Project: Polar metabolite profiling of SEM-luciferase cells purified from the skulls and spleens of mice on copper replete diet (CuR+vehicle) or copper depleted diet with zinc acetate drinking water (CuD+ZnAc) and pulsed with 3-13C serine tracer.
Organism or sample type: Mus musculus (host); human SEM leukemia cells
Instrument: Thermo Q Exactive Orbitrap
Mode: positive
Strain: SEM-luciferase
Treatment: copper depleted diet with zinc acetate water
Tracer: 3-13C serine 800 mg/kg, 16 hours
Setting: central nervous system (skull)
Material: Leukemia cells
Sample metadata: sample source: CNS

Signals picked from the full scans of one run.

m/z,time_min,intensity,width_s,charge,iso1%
862.598,1.79,8.6e5,24,1,51
860.586,1.79,8.4e5,23,1,53
792.558,1.79,8.4e5,29,1,62
84.618,1.79,8.3e5,22,-,-
87.623,1.79,8.1e5,11,-,-
87.511,1.79,8.0e5,24,-,-
81.394,1.79,7.9e5,24,-,-
87.175,1.79,7.4e5,23,-,-
86.951,1.79,7.2e5,23,-,-
84.283,1.79,7.0e5,23,-,-
484.919,1.79,6.9e5,28,-,-
87.509,1.79,6.2e5,25,-,-
81.392,1.79,6.2e5,24,-,-
90.064,1.79,6.1e5,24,-,-
796.552,1.79,5.9e5,23,-,-
562.116,1.79,5.4e5,23,-,-
742.541,1.79,5.3e5,16,-,-
882.574,1.79,5.2e5,13,-,-
822.604,1.79,5.0e5,20,-,-
87.174,1.79,4.2e5,18,-,-
89.840,1.79,3.9e5,20,-,-
87.622,1.79,3.7e5,17,-,-
84.396,1.79,3.7e5,15,-,-
692.524,1.79,3.4e5,15,-,-
818.571,1.79,3.3e5,16,-,-
87.063,1.79,3.3e5,13,-,-
87.287,1.79,3.2e5,15,-,-
87.285,1.79,2.9e5,10,-,-
868.623,1.79,2.8e5,11,-,-
778.541,1.79,2.7e5,8,-,-
87.061,1.79,2.6e5,8,-,-
90.290,1.79,2.1e5,7,-,-
695.325,1.79,2.1e5,7,-,-
766.541,1.81,1.3e6,29,1,59
400.232,1.81,8.6e5,33,-,-
702.531,1.81,7.7e5,16,-,-
731.572,1.81,7.0e5,22,-,-
442.256,1.81,6.7e5,13,-,-
464.267,1.81,6.4e5,15,2,49
764.489,1.81,6.4e5,31,1,44
755.508,1.81,5.2e5,13,-,-
78.174,1.81,5.2e5,18,-,-
892.949,1.81,4.7e5,21,-,-
616.429,1.81,4.5e5,17,-,-
462.940,1.81,4.4e5,21,-,-
416.205,1.81,4.4e5,11,-,-
794.535,1.81,4.2e5,17,-,-
78.173,1.81,4.1e5,13,-,-
408.346,1.81,3.8e5,9,-,-
600.433,1.81,3.4e5,7,-,-
81.505,1.81,3.3e5,15,-,-
84.395,1.81,3.0e5,11,-,-
466.146,1.81,3.0e5,7,-,-
81.504,1.81,2.8e5,11,-,-
84.507,1.83,1.6e6,22,-,-
85.076,1.83,1.3e6,9,-,-
98.071,1.83,1.2e6,8,-,-
778.448,1.83,1.2e6,14,1,43
340.232,1.83,8.2e5,21,-,-
299.150,1.83,6.3e5,19,-,-
776.550,1.83,6.0e5,24,-,-
813.649,1.83,5.8e5,32,1,49
805.523,1.83,5.5e5,26,-,-
333.153,1.83,4.8e5,5,-,-
237.107,1.83,3.9e5,11,-,-
447.969,1.83,3.9e5,7,-,-
760.480,1.83,3.6e5,14,-,-
717.528,1.83,2.5e5,7,-,-
358.278,1.83,2.3e5,15,-,-
78.285,1.83,2.2e5,5,-,-
734.420,1.84,1.5e6,14,1,33
477.350,1.84,1.3e6,25,-,-
369.219,1.84,8.5e5,17,-,-
505.381,1.84,5.8e5,23,-,-
572.403,1.84,5.2e5,11,-,-
678.473,1.84,4.8e5,14,-,-
866.502,1.84,4.6e5,14,-,-
255.116,1.84,4.3e5,6,-,-
676.513,1.84,3.7e5,11,-,-
729.557,1.84,3.7e5,8,-,-
384.291,1.84,3.6e5,17,-,-
392.234,1.84,3.6e5,9,-,-
445.286,1.84,2.8e5,9,-,-
380.172,1.86,1.0e6,10,-,-
484.355,1.86,8.8e5,22,-,-
798.601,1.86,8.7e5,29,-,-
528.377,1.86,5.5e5,21,-,-
343.172,1.86,4.7e5,10,-,-
330.250,1.86,4.6e5,48,-,-
357.198,1.86,3.8e5,10,-,-
483.034,1.86,3.3e5,14,-,-
171.137,1.88,1.2e6,25,-,-
457.277,1.88,1.2e6,82,-,-
352.143,1.88,1.1e6,13,-,-
691.397,1.88,6.6e5,22,-,-
822.474,1.88,6.2e5,17,1,51
335.265,1.88,6.1e5,22,-,-
705.493,1.88,5.9e5,25,-,-
326.994,1.88,5.7e5,20,-,-
629.351,1.88,4.5e5,13,-,-
294.216,1.88,3.9e5,18,-,-
209.115,1.88,3.7e5,14,-,-
295.179,1.88,3.6e5,14,-,-
420.247,1.88,3.4e5,11,-,-
382.276,1.88,3.3e5,11,-,-
725.525,1.88,3.0e5,7,-,-
291.243,1.90,1.5e6,23,-,-
470.039,1.90,1.3e6,21,-,-
470.267,1.90,1.2e6,15,1,26
352.289,1.90,1.1e6,24,1,31
239.123,1.90,1.1e6,28,-,-
396.310,1.90,1.1e6,22,-,-
336.297,1.90,1.1e6,24,-,-
440.332,1.90,1.1e6,21,-,-
870.967,1.90,1.0e6,21,-,-
754.504,1.90,9.1e5,26,-,-
756.157,1.90,7.6e5,18,-,-
463.338,1.90,7.3e5,22,-,-
675.510,1.90,7.3e5,21,-,-
87.623,1.90,7.2e5,15,-,-
754.539,1.90,6.6e5,38,-,-
366.281,1.90,6.3e5,28,-,-
321.228,1.90,6.3e5,23,-,-
426.246,1.90,6.2e5,20,-,-
469.949,1.90,6.0e5,32,-,-
322.245,1.90,5.6e5,25,-,-
502.010,1.90,5.4e5,18,-,-
443.015,1.90,5.1e5,18,-,-
384.276,1.90,4.8e5,16,-,-
277.191,1.90,4.5e5,20,-,-
666.392,1.90,4.4e5,11,-,-
304.288,1.90,4.2e5,39,-,-
368.245,1.90,3.9e5,18,-,-
293.165,1.90,3.8e5,13,-,-
453.342,1.90,3.3e5,11,-,-
672.374,1.92,1.3e6,20,2,82
482.294,1.92,1.1e6,22,-,-
421.738,1.92,9.5e5,14,-,-
445.262,1.92,6.5e5,20,-,-
792.522,1.92,6.1e5,37,-,-
720.404,1.92,4.3e5,18,-,-
465.758,1.92,4.3e5,11,-,-
716.488,1.92,4.2e5,20,-,-
350.310,1.92,4.1e5,60,-,-
468.360,1.92,4.1e5,23,-,-
819.609,1.92,3.9e5,11,-,-
508.934,1.92,3.8e5,24,-,-
312.314,1.92,3.3e5,8,-,-
546.320,1.94,4.3e5,17,-,-
340.194,1.94,4.2e5,28,-,-
512.382,1.94,3.5e5,25,-,-
443.246,1.96,1.6e6,14,2,44
525.341,1.96,1.5e6,22,1,23
399.726,1.96,9.9e5,15,-,-
622.367,1.96,7.5e5,18,-,-
716.903,1.96,6.6e5,23,-,-
424.341,1.96,5.9e5,26,-,-
423.252,1.98,1.3e6,16,-,-
335.208,1.98,1.1e6,20,-,-
578.340,1.98,8.7e5,15,-,-
490.292,1.98,8.5e5,21,-,-
446.270,1.98,7.9e5,20,-,-
428.347,1.98,7.9e5,23,-,-
694.890,1.98,7.8e5,17,-,-
380.318,1.98,6.9e5,28,-,-
607.337,1.98,4.8e5,14,-,-
300.205,1.98,4.6e5,17,-,-
760.429,1.98,4.2e5,15,-,-
460.243,1.98,4.2e5,16,-,-
478.354,1.98,4.0e5,19,-,-
322.281,1.98,3.7e5,15,-,-
254.205,1.98,3.1e5,11,-,-
784.459,2.00,1.2e6,20,1,33
824.453,2.00,9.6e5,16,-,-
466.300,2.00,7.7e5,18,-,-
828.486,2.00,5.6e5,15,-,-
472.311,2.00,5.5e5,34,-,-
272.214,2.00,5.5e5,18,-,-
868.481,2.00,5.4e5,15,-,-
332.135,2.00,5.3e5,16,-,-
355.998,2.00,5.2e5,14,-,-
354.268,2.00,3.6e5,14,-,-
119.085,2.00,3.3e5,16,-,-
308.268,2.02,1.3e6,24,-,-
355.203,2.02,1.1e6,17,-,-
360.164,2.02,1.0e6,22,-,-
163.075,2.02,7.8e5,29,-,-
474.262,2.02,6.3e5,23,-,-
386.212,2.02,4.7e5,8,-,-
315.111,2.02,4.1e5,13,-,-
487.268,2.02,4.1e5,15,-,-
258.199,2.02,3.8e5,23,-,-
316.198,2.02,3.7e5,18,-,-
292.275,2.02,2.9e5,9,-,-
584.322,2.04,1.6e6,16,2,70
650.361,2.04,1.5e6,21,2,57
540.296,2.04,1.4e6,18,2,51
522.322,2.04,1.4e6,21,1,36
348.706,2.04,1.2e6,17,2,41
309.215,2.04,1.2e6,23,-,-
632.351,2.04,1.2e6,16,1,41
426.334,2.04,1.1e6,20,-,-
716.401,2.04,8.9e5,15,-,-
427.364,2.04,7.6e5,22,-,-
247.220,2.04,7.3e5,20,-,-
370.716,2.04,6.5e5,16,-,-
636.382,2.04,6.5e5,17,-,-
346.690,2.04,6.4e5,10,-,-
368.701,2.04,6.3e5,18,-,-
518.785,2.04,6.3e5,18,-,-
423.754,2.04,5.9e5,15,-,-
399.336,2.04,5.6e5,20,-,-
208.167,2.04,5.4e5,26,-,-
496.775,2.04,5.2e5,16,-,-
545.302,2.04,4.9e5,13,-,-
526.397,2.04,4.6e5,83,-,-
286.191,2.04,4.5e5,41,-,-
755.508,2.04,4.2e5,37,-,-
326.240,2.04,4.0e5,15,-,-
281.130,2.04,3.8e5,31,-,-
397.357,2.04,3.7e5,51,-,-
313.131,2.04,2.9e5,8,-,-
198.184,2.06,1.4e6,17,-,-
588.324,2.06,1.4e6,15,1,36
266.165,2.06,1.3e6,16,-,-
379.731,2.06,1.2e6,17,-,-
592.355,2.06,1.1e6,15,-,-
209.152,2.06,9.0e5,24,-,-
326.695,2.06,8.6e5,14,-,-
534.314,2.06,8.6e5,21,-,-
465.256,2.06,8.4e5,20,-,-
676.378,2.06,8.4e5,20,-,-
398.304,2.06,6.9e5,21,-,-
180.174,2.06,6.4e5,16,-,-
295.200,2.06,6.4e5,20,-,-
680.409,2.06,5.7e5,15,-,-
250.057,2.06,5.3e5,13,-,-
163.147,2.06,4.9e5,16,-,-
371.307,2.06,4.8e5,14,-,-
670.206,2.06,4.4e5,9,-,-
324.224,2.06,4.1e5,11,-,-
570.423,2.06,4.1e5,11,-,-
517.088,2.06,4.1e5,8,-,-
510.358,2.06,3.6e5,13,-,-
181.158,2.06,3.6e5,10,-,-
673.378,2.06,3.5e5,13,-,-
578.304,2.06,3.4e5,13,-,-
227.161,2.06,2.9e5,6,-,-
562.309,2.07,1.4e6,17,2,73
548.329,2.07,1.2e6,16,-,-
452.251,2.07,5.4e5,9,-,-
250.172,2.07,4.4e5,10,-,-
478.283,2.09,1.3e6,14,-,-
496.274,2.09,7.9e5,20,-,-
368.260,2.09,6.1e5,21,-,-
328.991,2.09,6.0e5,24,-,-
275.223,2.09,5.7e5,16,-,-
230.170,2.11,1.4e6,14,-,-
518.286,2.11,1.1e6,18,-,-
459.254,2.11,6.8e5,17,-,-
236.043,2.11,5.6e5,13,-,-
269.203,2.11,3.7e5,21,-,-
504.308,2.13,1.1e6,14,-,-
225.193,2.13,8.4e5,22,-,-
348.048,2.13,4.4e5,7,-,-
499.245,2.13,4.2e5,13,-,-
460.285,2.15,1.3e6,10,-,-
370.276,2.15,9.5e5,15,-,-
344.263,2.15,8.7e5,15,-,-
163.132,2.15,7.7e5,14,-,-
446.234,2.15,5.8e5,15,-,-
192.137,2.15,5.4e5,23,-,-
490.256,2.15,4.9e5,13,-,-
296.231,2.15,4.2e5,9,-,-
288.218,2.15,4.2e5,15,-,-
195.137,2.15,3.2e5,20,-,-
119.085,2.15,3.1e5,69,-,-
416.263,2.17,1.4e6,9,-,-
343.279,2.17,1.2e6,14,-,-
216.193,2.17,1.1e6,15,-,-
415.231,2.17,1.1e6,14,-,-
402.211,2.17,9.7e5,11,-,-
445.026,2.17,6.9e5,9,-,-
455.222,2.17,5.7e5,14,-,-
118.065,2.17,5.6e5,48,-,-
219.054,2.17,4.8e5,10,-,-
316.234,2.17,4.6e5,15,-,-
90.091,2.17,4.3e5,65,-,-
430.240,2.17,4.3e5,9,-,-
521.224,2.17,3.8e5,10,-,-
256.221,2.17,3.5e5,13,-,-
310.210,2.17,3.4e5,18,-,-
198.148,2.19,1.4e6,9,-,-
412.232,2.19,1.2e6,8,-,-
367.177,2.19,1.1e6,11,-,-
125.090,2.19,8.4e5,9,-,-
237.165,2.19,8.0e5,14,-,-
411.200,2.19,7.7e5,13,-,-
120.080,2.19,7.6e5,15,-,-
216.156,2.19,7.2e5,8,-,-
533.067,2.19,6.5e5,7,-,-
224.025,2.19,6.3e5,7,-,-
402.190,2.19,6.1e5,6,-,-
869.205,2.19,6.0e5,6,-,-
146.117,2.19,5.4e5,13,-,-
242.170,2.19,5.1e5,32,-,-
328.095,2.19,4.7e5,33,-,-
167.106,2.19,4.0e5,21,-,-
247.082,2.19,3.9e5,49,-,-
859.574,2.19,3.0e5,21,-,-
323.156,2.21,4.7e5,20,-,-
137.082,2.23,1.2e6,6,-,-
140.081,2.23,1.1e6,5,-,-
101.071,2.23,1.0e6,9,-,-
154.097,2.23,8.5e5,11,-,-
122.071,2.23,8.3e5,18,-,-
193.143,2.23,7.8e5,16,-,-
97.076,2.23,7.4e5,15,-,-
136.086,2.23,6.8e5,7,-,-
305.145,2.23,6.6e5,6,-,-
164.073,2.23,5.4e5,16,-,-
165.113,2.23,5.0e5,7,-,-
119.089,2.23,4.9e5,48,-,-
238.197,2.23,4.4e5,14,-,-
743.508,2.23,3.0e5,34,-,-
156.138,2.25,4.8e5,28,-,-
135.101,2.25,3.9e5,29,-,-
332.229,2.25,3.3e5,20,-,-
353.308,2.25,2.6e5,16,-,-
207.055,2.27,7.1e5,21,-,-
123.080,2.27,5.1e5,46,-,-
287.223,2.27,3.5e5,18,-,-
125.015,2.27,3.3e5,17,-,-
219.110,2.28,5.5e5,14,-,-
184.132,2.28,3.6e5,23,-,-
104.107,2.28,3.5e5,59,-,-
158.096,2.28,2.6e5,36,-,-
431.011,2.30,9.9e5,16,-,-
202.085,2.30,5.1e5,13,-,-
340.180,2.30,4.7e5,17,-,-
194.117,2.30,2.9e5,9,-,-
326.994,2.30,2.7e5,17,-,-
905.566,2.30,2.6e5,13,-,-
705.492,2.30,2.6e5,9,-,-
254.069,2.32,5.7e5,10,-,-
136.075,2.32,5.5e5,17,-,-
261.123,2.32,4.4e5,18,-,-
254.088,2.32,3.9e5,20,-,-
436.316,2.32,2.7e5,23,-,-
136.021,2.32,2.7e5,17,-,-
179.070,2.32,2.6e5,13,-,-
172.152,2.32,2.5e5,7,-,-
328.991,2.32,2.4e5,8,-,-
369.220,2.32,2.2e5,13,-,-
252.072,2.34,1.5e6,14,-,-
208.014,2.34,6.2e5,11,-,-
332.070,2.34,4.7e5,8,-,-
274.266,2.34,4.6e5,30,-,-
75.055,2.34,4.5e5,40,-,-
137.059,2.34,3.9e5,9,-,-
233.000,2.36,6.4e5,8,-,-
518.285,2.36,3.0e5,17,-,-
238.058,2.38,8.0e5,14,-,-
174.148,2.38,4.3e5,15,-,-
156.080,2.38,3.9e5,25,-,-
237.955,2.38,3.7e5,6,-,-
176.139,2.38,3.0e5,33,-,-
247.160,2.38,2.9e5,9,-,-
212.147,2.40,1.0e6,16,-,-
314.169,2.40,6.9e5,22,-,-
217.101,2.40,6.1e5,11,-,-
177.111,2.40,4.4e5,21,-,-
198.127,2.42,9.5e5,14,-,-
366.056,2.42,4.4e5,10,-,-
297.143,2.42,3.6e5,7,-,-
243.128,2.42,3.3e5,17,-,-
272.178,2.42,3.1e5,24,-,-
484.355,2.42,2.7e5,6,-,-
752.485,2.42,2.7e5,17,-,-
155.106,2.42,2.6e5,36,-,-
819.610,2.42,2.6e5,21,-,-
304.288,2.42,2.4e5,25,-,-
242.207,2.42,2.3e5,10,-,-
274.193,2.44,5.3e5,33,-,-
133.085,2.44,4.3e5,24,-,-
87.623,2.44,3.7e5,28,-,-
610.357,2.44,3.3e5,17,-,-
324.203,2.44,3.3e5,25,-,-
423.252,2.44,2.9e5,10,-,-
240.055,2.44,2.8e5,8,-,-
227.172,2.44,2.7e5,24,-,-
484.919,2.44,2.4e5,7,-,-
716.525,2.44,2.4e5,15,-,-
716.489,2.44,2.3e5,16,-,-
506.224,2.44,2.2e5,13,-,-
156.149,2.44,2.2e5,8,-,-
78.174,2.44,2.0e5,22,-,-
121.076,2.46,1.0e6,10,-,-
246.237,2.46,1.0e6,17,-,-
297.123,2.46,2.8e5,32,-,-
